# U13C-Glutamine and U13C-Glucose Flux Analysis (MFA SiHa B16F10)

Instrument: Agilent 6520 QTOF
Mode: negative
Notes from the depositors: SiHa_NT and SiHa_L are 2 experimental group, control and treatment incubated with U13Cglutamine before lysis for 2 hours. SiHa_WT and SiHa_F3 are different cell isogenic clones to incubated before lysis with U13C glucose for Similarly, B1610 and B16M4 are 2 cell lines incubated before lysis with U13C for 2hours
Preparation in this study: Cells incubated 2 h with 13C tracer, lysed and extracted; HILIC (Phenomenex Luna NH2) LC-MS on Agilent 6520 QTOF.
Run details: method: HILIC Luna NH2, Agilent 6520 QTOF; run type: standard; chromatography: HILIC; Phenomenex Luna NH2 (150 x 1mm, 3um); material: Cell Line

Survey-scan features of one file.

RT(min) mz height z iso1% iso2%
29.74 186.977 1.9e3 - - -
29.74 465.172 1.6e3 - - -
29.74 983.007 1.4e3 - - -
29.74 365.114 1.1e3 - - -
29.76 249.039 2.1e3 - - -
29.76 196.907 1.2e3 - - -
29.76 407.165 1.1e3 - - -
29.76 268.089 9.7e2 - - -
29.79 234.925 2.4e3 - - -
29.81 361.189 1.7e3 - - -
29.81 345.088 1.5e3 - - -
29.81 364.890 1.3e3 - - -
29.83 263.105 1.9e3 - - -
29.83 234.081 1.3e3 - - -
29.83 337.898 1.2e3 - - -
29.83 319.143 1.1e3 - - -
29.84 199.173 1.1e3 - - -
29.86 465.149 2.0e3 - - -
29.86 265.007 1.5e3 - - -
29.86 495.442 1.1e3 - - -
29.88 465.124 2.2e3 - - -
29.88 353.142 1.3e3 - - -
29.88 350.113 1.1e3 - - -
29.88 405.286 1.0e3 - - -
29.88 409.406 9.8e2 - - -
29.89 465.308 1.1e3 - - -
29.89 337.903 1.0e3 - - -
29.91 348.155 1.1e3 - - -
29.91 227.204 1.0e3 - - -
29.93 349.079 1.2e3 - - -
29.93 319.147 1.2e3 - - -
29.93 410.241 9.9e2 - - -
29.93 404.227 9.7e2 - - -
29.94 393.157 9.6e2 - - -
29.96 286.051 1.2e3 - - -
29.96 262.077 1.0e3 - - -
29.98 432.261 1.6e3 - - -
29.98 284.274 1.4e3 - - -
29.98 365.117 1.0e3 - - -
29.99 261.128 1.6e3 - - -
